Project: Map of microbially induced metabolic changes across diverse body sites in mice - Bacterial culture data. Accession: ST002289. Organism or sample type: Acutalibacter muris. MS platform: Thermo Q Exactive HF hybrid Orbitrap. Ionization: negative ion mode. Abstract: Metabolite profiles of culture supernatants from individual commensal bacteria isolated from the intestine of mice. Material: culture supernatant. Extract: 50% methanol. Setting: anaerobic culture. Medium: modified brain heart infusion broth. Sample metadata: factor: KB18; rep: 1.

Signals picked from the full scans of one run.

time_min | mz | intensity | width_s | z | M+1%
3.68 | 284.087 | 2.2e4 | 9 | - | -
3.68 | 221.053 | 1.9e4 | 9 | - | -
3.68 | 373.171 | 1.8e4 | 6 | - | -
3.68 | 200.068 | 1.7e4 | 7 | - | -
3.68 | 138.055 | 1.5e4 | 6 | - | -
3.68 | 150.991 | 1.4e4 | 6 | - | -
3.68 | 257.030 | 1.3e4 | 10 | - | -
3.68 | 235.048 | 1.1e4 | 9 | - | -
3.70 | 94.004 | 8.1e4 | 13 | - | -
3.70 | 155.082 | 2.3e4 | 8 | - | -
3.70 | 174.040 | 2.3e4 | 9 | - | -
3.71 | 236.092 | 5.5e4 | 7 | 1 | 19
3.71 | 225.913 | 3.6e4 | 24 | - | -
3.71 | 224.055 | 1.4e4 | 8 | - | -
3.72 | 155.034 | 6.3e4 | 6 | - | -
3.72 | 250.950 | 5.1e4 | 10 | - | -
3.72 | 152.022 | 3.6e4 | 10 | - | -
3.72 | 236.041 | 3.5e4 | 12 | 1 | 15
3.72 | 296.955 | 1.8e4 | 12 | - | -
3.72 | 196.072 | 1.4e4 | 8 | - | -
3.72 | 337.958 | 1.3e4 | 10 | - | -
3.72 | 330.108 | 1.2e4 | 7 | - | -
3.73 | 173.007 | 1.6e4 | 12 | - | -
3.73 | 231.043 | 1.3e4 | 7 | - | -
3.73 | 425.155 | 1.2e4 | 7 | - | -
3.74 | 306.093 | 4.7e4 | 24 | - | -
3.74 | 219.012 | 1.9e4 | 14 | - | -
3.76 | 116.035 | 8.1e4 | 10 | - | -
3.76 | 158.900 | 6.8e4 | 10 | - | -
3.76 | 119.036 | 1.8e4 | 20 | - | -
3.76 | 266.825 | 1.5e4 | 4 | - | -
3.76 | 178.871 | 1.2e4 | 31 | - | -
3.76 | 367.149 | 1.1e4 | 9 | - | -
3.77 | 270.941 | 3.7e4 | 50 | - | -
3.77 | 162.022 | 2.3e4 | 7 | - | -
3.78 | 176.874 | 3.8e4 | 35 | - | -
3.79 | 59.013 | 2.0e4 | 16 | - | -
3.81 | 231.076 | 2.3e4 | 9 | - | -
3.81 | 285.054 | 1.3e4 | 7 | - | -
3.82 | 247.107 | 1.5e4 | 7 | - | -
3.83 | 215.103 | 5.0e4 | 7 | 1 | 10
3.84 | 267.856 | 3.6e4 | 21 | - | -
3.84 | 157.871 | 2.8e4 | 7 | - | -
3.84 | 151.947 | 1.4e4 | 16 | - | -
3.86 | 93.045 | 1.0e5 | 10 | 1 | 4
3.86 | 93.009 | 7.5e4 | 12 | - | -
3.86 | 222.810 | 6.7e4 | 11 | - | -
3.86 | 148.007 | 5.8e4 | 7 | - | -
3.86 | 249.807 | 2.7e4 | 5 | - | -
3.86 | 309.173 | 1.4e4 | 4 | - | -
3.86 | 198.076 | 1.3e4 | 5 | - | -
3.87 | 129.016 | 2.5e4 | 27 | - | -
3.87 | 230.066 | 2.5e4 | 7 | - | -
3.87 | 162.838 | 2.2e4 | 50 | - | -
3.87 | 216.821 | 1.3e4 | 18 | - | -
3.88 | 159.077 | 9.2e4 | 6 | 1 | 4
3.88 | 229.047 | 2.1e4 | 10 | - | -
3.88 | 269.853 | 2.0e4 | 21 | - | -
3.89 | 157.870 | 3.2e4 | 16 | - | -
3.89 | 299.033 | 1.8e4 | 6 | - | -
3.89 | 193.071 | 1.7e4 | 9 | - | -
3.89 | 224.936 | 1.4e4 | 74 | - | -
3.89 | 297.934 | 1.2e4 | 14 | - | -
3.90 | 222.810 | 6.2e4 | 3 | - | -
3.90 | 290.862 | 4.3e4 | 12 | - | -
3.90 | 325.118 | 2.6e4 | 10 | - | -
3.90 | 208.850 | 1.4e4 | 6 | - | -
3.90 | 292.859 | 1.4e4 | 13 | - | -
3.90 | 246.064 | 1.3e4 | 8 | - | -
3.92 | 158.900 | 9.6e4 | 10 | - | -
3.93 | 256.093 | 5.7e4 | 9 | 1 | 12
3.93 | 313.868 | 4.0e4 | 5 | - | -
3.93 | 293.178 | 3.4e4 | 5 | - | -
3.93 | 156.066 | 2.5e4 | 8 | - | -
3.93 | 121.913 | 2.3e4 | 10 | - | -
3.94 | 206.854 | 9.2e4 | 4 | - | -
3.94 | 229.860 | 6.8e4 | 4 | - | -
3.94 | 182.873 | 5.3e4 | 7 | - | -
3.94 | 262.833 | 5.0e4 | 4 | - | -
3.94 | 183.847 | 4.7e4 | 10 | - | -
3.94 | 285.839 | 4.4e4 | 3 | - | -
3.94 | 155.906 | 4.2e4 | 17 | - | -
3.94 | 274.857 | 3.8e4 | 4 | - | -
3.94 | 186.903 | 3.6e4 | 13 | - | -
3.94 | 245.816 | 3.5e4 | 9 | - | -
3.94 | 185.844 | 3.2e4 | 8 | - | -
3.94 | 203.905 | 3.0e4 | 6 | - | -
3.94 | 200.880 | 2.9e4 | 5 | - | -
3.94 | 268.821 | 2.8e4 | 4 | - | -
3.94 | 196.097 | 2.5e4 | 7 | - | -
3.94 | 239.827 | 2.4e4 | 10 | - | -
3.94 | 142.913 | 2.1e4 | 11 | - | -
3.94 | 229.118 | 1.8e4 | 11 | - | -
3.94 | 97.968 | 1.6e4 | 6 | - | -
3.94 | 343.081 | 1.5e4 | 5 | - | -
3.94 | 183.885 | 1.4e4 | 5 | - | -
3.94 | 197.886 | 1.2e4 | 8 | - | -
3.94 | 271.901 | 1.2e4 | 4 | - | -
3.94 | 265.830 | 1.1e4 | 5 | - | -
3.94 | 242.854 | 1.1e4 | 11 | - | -
3.94 | 265.828 | 1.1e4 | 3 | - | -
3.94 | 159.915 | 1.1e4 | 5 | - | -
3.95 | 251.851 | 1.9e4 | 6 | - | -
3.95 | 179.879 | 1.6e4 | 11 | - | -
3.95 | 214.934 | 1.4e4 | 13 | - | -
3.97 | 187.071 | 8.0e4 | 10 | 1 | 7
3.97 | 222.810 | 5.5e4 | 5 | - | -
3.97 | 184.072 | 5.3e4 | 8 | - | -
3.97 | 276.053 | 3.3e4 | 5 | - | -
3.97 | 114.055 | 2.4e4 | 8 | - | -
3.97 | 301.833 | 1.1e4 | 10 | - | -
3.98 | 143.045 | 3.1e4 | 8 | - | -
3.98 | 110.933 | 1.2e4 | 67 | - | -
3.99 | 265.147 | 6.8e4 | 4 | 1 | 13
3.99 | 113.035 | 6.0e4 | 9 | - | -
3.99 | 216.087 | 3.3e4 | 7 | - | -
3.99 | 160.841 | 2.6e4 | 47 | - | -
3.99 | 128.071 | 1.1e4 | 7 | - | -
4.00 | 249.807 | 7.2e4 | 17 | - | -
4.00 | 157.871 | 5.9e4 | 14 | - | -
4.00 | 146.045 | 4.1e4 | 7 | - | -
4.00 | 157.871 | 4.0e4 | 19 | - | -
4.00 | 292.081 | 2.9e4 | 4 | 1 | 15
4.00 | 238.032 | 2.1e4 | 7 | - | -
4.00 | 247.108 | 1.9e4 | 7 | - | -
4.00 | 159.869 | 1.5e4 | 15 | - | -
4.00 | 285.063 | 1.3e4 | 7 | - | -
4.00 | 453.270 | 1.1e4 | 9 | - | -
4.02 | 116.920 | 1.1e5 | 14 | - | -
4.02 | 184.061 | 2.5e4 | 7 | - | -
4.02 | 352.150 | 1.5e4 | 11 | - | -
4.02 | 146.982 | 1.5e4 | 31 | - | -
4.02 | 145.061 | 1.3e4 | 6 | - | -
4.02 | 296.095 | 1.3e4 | 8 | - | -
4.02 | 334.103 | 1.1e4 | 7 | - | -
4.03 | 244.849 | 2.4e4 | 5 | - | -
4.03 | 255.821 | 2.2e4 | 5 | - | -
4.03 | 201.037 | 1.8e4 | 17 | - | -
4.03 | 310.095 | 1.5e4 | 7 | - | -
4.03 | 320.124 | 1.3e4 | 8 | - | -
4.03 | 102.056 | 1.1e4 | 6 | - | -
4.04 | 295.092 | 1.1e5 | 7 | 1 | 8
4.04 | 312.191 | 6.6e4 | 7 | 1 | 15
4.04 | 201.957 | 6.2e4 | 11 | - | -
4.04 | 100.926 | 4.3e4 | 11 | - | -
4.04 | 107.025 | 3.2e4 | 9 | - | -
4.04 | 219.076 | 2.4e4 | 7 | - | -
4.04 | 246.846 | 2.1e4 | 4 | - | -
4.04 | 248.059 | 1.8e4 | 6 | - | -
4.04 | 169.833 | 1.8e4 | 9 | - | -
4.04 | 257.818 | 1.7e4 | 7 | - | -
4.04 | 167.836 | 1.6e4 | 21 | - | -
4.04 | 145.931 | 1.5e4 | 13 | - | -
4.04 | 169.025 | 1.1e4 | 10 | - | -
4.05 | 257.113 | 3.7e4 | 6 | - | -
4.05 | 183.040 | 3.0e4 | 6 | - | -
4.05 | 136.862 | 2.4e4 | 16 | - | -
4.05 | 173.962 | 1.4e4 | 13 | - | -
4.05 | 275.064 | 1.3e4 | 6 | - | -
4.05 | 178.920 | 1.2e4 | 40 | - | -
4.05 | 221.902 | 1.1e4 | 64 | - | -
4.05 | 314.171 | 1.1e4 | 6 | - | -
4.06 | 292.093 | 1.2e4 | 5 | - | -
4.09 | 244.081 | 2.6e4 | 7 | - | -
4.09 | 387.139 | 2.0e4 | 7 | - | -
4.09 | 314.134 | 1.3e4 | 8 | - | -
4.10 | 201.087 | 3.1e4 | 16 | - | -
4.10 | 121.051 | 1.8e4 | 3 | - | -
4.10 | 89.040 | 1.6e4 | 9 | - | -
4.12 | 89.008 | 2.4e4 | 15 | - | -
4.12 | 136.892 | 1.1e4 | 13 | - | -
4.13 | 243.819 | 9.3e4 | 13 | - | -
4.13 | 212.038 | 6.2e4 | 5 | - | -
4.13 | 135.894 | 5.6e4 | 15 | - | -
4.13 | 266.826 | 4.3e4 | 3 | - | -
4.13 | 226.829 | 3.7e4 | 10 | - | -
4.13 | 82.954 | 3.0e4 | 3 | - | -
4.13 | 439.218 | 1.6e4 | 11 | - | -
4.13 | 245.816 | 1.2e4 | 6 | - | -
4.13 | 439.254 | 1.2e4 | 9 | - | -
4.13 | 215.066 | 1.1e4 | 7 | - | -
4.13 | 436.090 | 1.1e4 | 4 | - | -
4.15 | 229.951 | 7.3e4 | 29 | - | -
4.15 | 421.145 | 6.0e4 | 6 | 1 | 16
4.15 | 339.896 | 4.1e4 | 33 | - | -
4.15 | 198.022 | 3.2e4 | 6 | - | -
4.15 | 299.113 | 3.2e4 | 7 | - | -
4.15 | 168.066 | 2.5e4 | 9 | - | -
4.15 | 212.055 | 2.4e4 | 8 | - | -
4.15 | 482.114 | 2.2e4 | 6 | - | -
4.15 | 309.173 | 1.7e4 | 9 | - | -
4.15 | 301.833 | 1.4e4 | 12 | - | -
4.15 | 309.069 | 1.4e4 | 5 | - | -
4.15 | 351.706 | 1.2e4 | 6 | - | -
4.15 | 290.063 | 1.2e4 | 5 | - | -
4.15 | 413.185 | 1.1e4 | 7 | - | -
4.16 | 402.139 | 5.5e4 | 5 | 1 | 22
4.16 | 197.092 | 2.7e4 | 5 | - | -
4.16 | 132.900 | 1.9e4 | 17 | - | -
4.16 | 188.056 | 1.5e4 | 25 | - | -
4.17 | 172.946 | 1.4e4 | 50 | - | -
4.18 | 295.066 | 9.1e4 | 7 | - | -
4.18 | 213.087 | 4.5e4 | 6 | - | -
4.18 | 293.178 | 4.0e4 | 7 | - | -
4.18 | 155.906 | 2.1e4 | 13 | - | -
4.18 | 230.066 | 2.1e4 | 6 | - | -
4.18 | 241.972 | 1.8e4 | 30 | - | -
4.18 | 343.890 | 1.8e4 | 14 | - | -
4.18 | 182.990 | 1.6e4 | 7 | - | -
4.18 | 345.119 | 1.6e4 | 8 | - | -
4.18 | 269.113 | 1.3e4 | 8 | - | -
4.18 | 329.107 | 1.2e4 | 16 | - | -
4.18 | 279.980 | 1.2e4 | 12 | - | -
4.18 | 353.199 | 1.1e4 | 6 | - | -
4.19 | 255.071 | 9.7e4 | 15 | - | -
4.19 | 270.090 | 8.9e4 | 16 | - | -
4.19 | 181.059 | 8.8e4 | 16 | 1 | 7
4.19 | 186.059 | 8.0e4 | 7 | - | -
4.19 | 319.982 | 6.7e4 | 14 | - | -
4.19 | 328.186 | 4.6e4 | 5 | - | -
4.19 | 412.171 | 3.4e4 | 8 | - | -
4.19 | 334.998 | 3.3e4 | 13 | - | -
4.19 | 335.002 | 3.1e4 | 12 | - | -
4.19 | 225.913 | 3.1e4 | 25 | - | -
4.19 | 179.879 | 2.5e4 | 12 | - | -
4.19 | 182.009 | 2.1e4 | 6 | - | -
4.19 | 251.851 | 2.1e4 | 11 | - | -
4.19 | 215.103 | 2.1e4 | 6 | - | -
4.19 | 91.028 | 2.0e4 | 35 | - | -
4.19 | 137.891 | 1.8e4 | 8 | - | -
4.19 | 283.102 | 1.5e4 | 10 | - | -
4.19 | 198.076 | 1.2e4 | 6 | - | -
4.19 | 494.176 | 1.2e4 | 4 | - | -
4.20 | 265.147 | 8.3e4 | 5 | 1 | 15
4.20 | 182.873 | 6.4e4 | 7 | - | -
4.20 | 95.013 | 3.5e4 | 13 | - | -
4.20 | 445.209 | 1.7e4 | 5 | - | -
4.20 | 157.930 | 1.5e4 | 53 | - | -
4.20 | 279.058 | 1.5e4 | 7 | - | -
4.20 | 243.014 | 1.2e4 | 10 | - | -
4.20 | 230.012 | 1.2e4 | 7 | - | -
4.20 | 123.911 | 1.1e4 | 16 | - | -
4.20 | 244.908 | 1.1e4 | 10 | - | -
4.21 | 191.049 | 9.5e4 | 5 | - | -
4.21 | 148.043 | 7.4e4 | 5 | - | -
4.21 | 125.024 | 5.1e4 | 15 | - | -
4.21 | 151.060 | 3.9e4 | 12 | - | -
4.21 | 141.066 | 3.4e4 | 6 | - | -
4.21 | 314.113 | 3.0e4 | 6 | - | -
4.21 | 159.896 | 1.9e4 | 14 | - | -
4.21 | 159.899 | 1.3e4 | 13 | - | -
4.21 | 152.986 | 1.2e4 | 15 | - | -
4.22 | 391.134 | 1.1e5 | 6 | 1 | 15
4.22 | 273.977 | 5.7e4 | 14 | 1 | 10
4.22 | 253.043 | 5.5e4 | 7 | - | -
4.22 | 371.111 | 4.3e4 | 5 | - | -
4.22 | 186.903 | 3.8e4 | 12 | - | -
4.22 | 308.097 | 3.2e4 | 18 | - | -
4.22 | 424.030 | 3.1e4 | 12 | - | -
4.22 | 349.932 | 3.1e4 | 8 | - | -
4.22 | 201.051 | 2.6e4 | 9 | - | -
4.22 | 197.066 | 2.5e4 | 11 | - | -
4.22 | 284.980 | 2.1e4 | 8 | - | -
4.22 | 98.949 | 1.9e4 | 16 | - | -
4.22 | 332.004 | 1.8e4 | 12 | - | -
4.22 | 508.249 | 1.6e4 | 6 | - | -
4.22 | 385.908 | 1.6e4 | 8 | - | -
4.22 | 392.175 | 1.5e4 | 8 | - | -
4.22 | 207.038 | 1.5e4 | 7 | - | -
4.22 | 292.054 | 1.3e4 | 8 | - | -
4.22 | 362.902 | 1.3e4 | 19 | - | -
4.22 | 438.163 | 1.2e4 | 6 | - | -
4.22 | 181.877 | 1.2e4 | 10 | - | -
4.22 | 171.885 | 1.1e4 | 8 | - | -
4.22 | 282.082 | 1.1e4 | 12 | - | -
4.22 | 298.128 | 1.1e4 | 5 | - | -
4.23 | 85.029 | 8.7e4 | 13 | - | -
4.23 | 263.016 | 8.1e4 | 8 | - | -
4.23 | 238.038 | 7.0e4 | 10 | - | -
4.23 | 388.186 | 6.5e4 | 7 | 1 | 23
4.23 | 313.868 | 6.3e4 | 6 | - | -
4.23 | 274.857 | 5.1e4 | 6 | - | -
4.23 | 238.020 | 4.2e4 | 5 | - | -
4.23 | 206.854 | 3.7e4 | 9 | - | -
4.23 | 208.060 | 3.2e4 | 9 | - | -
4.23 | 121.913 | 2.3e4 | 12 | - | -
4.23 | 259.900 | 2.1e4 | 7 | - | -
4.23 | 411.223 | 2.1e4 | 6 | - | -
4.23 | 418.083 | 2.0e4 | 3 | - | -
4.23 | 343.081 | 1.9e4 | 10 | - | -
4.23 | 291.097 | 1.8e4 | 5 | - | -
4.23 | 424.147 | 1.8e4 | 5 | - | -
4.23 | 324.839 | 1.6e4 | 6 | - | -
4.23 | 388.123 | 1.5e4 | 6 | - | -
4.23 | 424.163 | 1.4e4 | 6 | - | -
4.23 | 285.839 | 1.3e4 | 5 | - | -
4.23 | 179.877 | 1.3e4 | 12 | - | -
4.23 | 292.859 | 1.3e4 | 11 | - | -
4.23 | 159.915 | 1.2e4 | 12 | - | -
4.23 | 267.943 | 1.2e4 | 21 | - | -
4.23 | 201.876 | 1.2e4 | 8 | - | -
4.23 | 225.852 | 1.1e4 | 7 | - | -
4.23 | 534.264 | 1.1e4 | 6 | - | -
4.23 | 248.858 | 1.1e4 | 4 | - | -
4.23 | 392.981 | 1.1e4 | 10 | - | -
4.23 | 315.864 | 1.1e4 | 7 | - | -
4.23 | 268.821 | 1.1e4 | 8 | - | -
4.24 | 199.880 | 9.5e4 | 10 | - | -
4.24 | 293.048 | 5.7e4 | 9 | - | -
4.24 | 289.830 | 5.3e4 | 6 | - | -
4.24 | 158.900 | 5.2e4 | 14 | - | -
4.24 | 290.862 | 4.7e4 | 12 | - | -
4.24 | 229.860 | 3.8e4 | 6 | - | -
4.24 | 203.905 | 3.7e4 | 10 | - | -
4.24 | 213.123 | 2.6e4 | 11 | - | -
4.24 | 262.833 | 1.7e4 | 6 | - | -
4.24 | 208.851 | 1.2e4 | 6 | - | -
4.24 | 200.880 | 1.1e4 | 11 | - | -
4.25 | 162.048 | 5.5e4 | 14 | - | -
4.25 | 183.847 | 1.9e4 | 14 | - | -
4.25 | 102.027 | 1.9e4 | 17 | - | -
4.25 | 97.029 | 1.6e4 | 15 | - | -
4.25 | 393.186 | 1.6e4 | 8 | - | -
4.25 | 399.169 | 1.4e4 | 4 | - | -
4.25 | 181.062 | 1.3e4 | 14 | - | -
4.25 | 245.816 | 1.1e4 | 3 | - | -
4.25 | 185.844 | 1.1e4 | 17 | - | -
4.26 | 376.163 | 8.9e4 | 8 | 1 | 19
4.26 | 232.931 | 8.0e4 | 69 | - | -
4.26 | 88.040 | 6.7e4 | 5 | - | -
4.26 | 303.919 | 6.3e4 | 16 | - | -
4.26 | 118.924 | 5.0e4 | 31 | - | -
4.26 | 341.893 | 3.9e4 | 17 | - | -
4.26 | 179.011 | 3.5e4 | 10 | - | -
4.26 | 287.087 | 3.2e4 | 7 | - | -
4.26 | 305.916 | 3.1e4 | 24 | - | -
4.26 | 266.075 | 2.0e4 | 16 | - | -
4.26 | 520.249 | 1.8e4 | 8 | - | -
4.26 | 468.098 | 1.7e4 | 6 | - | -
4.26 | 313.175 | 1.5e4 | 8 | - | -
4.26 | 260.113 | 1.5e4 | 7 | - | -
4.26 | 207.050 | 1.4e4 | 8 | - | -
4.26 | 214.974 | 1.3e4 | 12 | - | -
4.26 | 190.949 | 1.3e4 | 30 | - | -
4.26 | 115.040 | 1.1e4 | 17 | - | -
4.26 | 236.894 | 1.1e4 | 15 | - | -
4.26 | 180.061 | 1.1e4 | 7 | - | -
4.27 | 117.928 | 6.1e4 | 107 | - | -
4.27 | 244.967 | 4.2e4 | 33 | - | -
4.27 | 311.108 | 3.8e4 | 6 | - | -
4.27 | 301.103 | 2.7e4 | 6 | - | -
4.27 | 326.926 | 2.6e4 | 12 | - | -
4.27 | 277.972 | 2.0e4 | 16 | - | -
4.27 | 425.202 | 1.9e4 | 9 | - | -
4.27 | 271.091 | 1.6e4 | 16 | - | -
4.27 | 412.029 | 1.3e4 | 10 | - | -
4.27 | 350.108 | 1.2e4 | 15 | - | -
4.29 | 128.959 | 7.4e4 | 44 | - | -
4.29 | 131.046 | 4.2e4 | 6 | - | -
4.29 | 144.038 | 4.0e4 | 16 | - | -
4.29 | 144.959 | 3.0e4 | 29 | - | -
4.29 | 239.996 | 2.5e4 | 8 | - | -
4.29 | 151.996 | 2.2e4 | 27 | - | -
4.29 | 126.952 | 1.7e4 | 7 | - | -
4.29 | 148.062 | 1.5e4 | 6 | - | -
4.29 | 95.050 | 1.4e4 | 5 | - | -
4.29 | 104.953 | 1.3e4 | 36 | - | -
4.29 | 151.947 | 1.2e4 | 18 | - | -
4.29 | 180.972 | 1.1e4 | 16 | - | -
4.29 | 120.038 | 1.1e4 | 17 | - | -
4.30 | 102.956 | 4.2e4 | 41 | - | -
4.30 | 85.999 | 3.9e4 | 21 | - | -
4.30 | 168.989 | 3.9e4 | 3 | - | -
4.30 | 212.978 | 3.2e4 | 4 | - | -
4.30 | 139.039 | 1.9e4 | 5 | - | -
4.30 | 183.029 | 1.6e4 | 6 | - | -
4.30 | 279.983 | 1.2e4 | 12 | - | -
4.31 | 159.869 | 2.6e4 | 6 | - | -
4.31 | 89.008 | 2.6e4 | 14 | - | -
4.31 | 113.988 | 1.3e4 | 39 | - | -
4.32 | 198.087 | 4.4e4 | 7 | - | -
4.32 | 79.957 | 1.8e4 | 9 | - | -
4.32 | 452.151 | 1.1e4 | 4 | - | -
4.32 | 137.966 | 1.1e4 | 18 | - | -
4.33 | 157.011 | 1.1e5 | 53 | - | -
4.33 | 366.107 | 5.5e4 | 15 | 1 | 13
4.33 | 249.807 | 4.6e4 | 4 | - | -
4.33 | 170.045 | 3.6e4 | 26 | - | -
4.33 | 202.071 | 3.6e4 | 6 | - | -
4.33 | 214.071 | 3.2e4 | 6 | - | -
4.33 | 309.118 | 2.7e4 | 9 | - | -
4.33 | 155.951 | 2.1e4 | 27 | - | -
4.33 | 394.000 | 1.4e4 | 7 | - | -
4.33 | 245.077 | 1.4e4 | 8 | - | -
4.33 | 326.108 | 1.1e4 | 9 | - | -
4.34 | 129.055 | 1.1e5 | 11 | - | -
4.34 | 277.072 | 7.2e4 | 15 | - | -
4.34 | 329.084 | 2.3e4 | 8 | - | -
4.34 | 347.160 | 1.1e4 | 7 | - | -
4.35 | 356.119 | 8.9e4 | 6 | 1 | 14
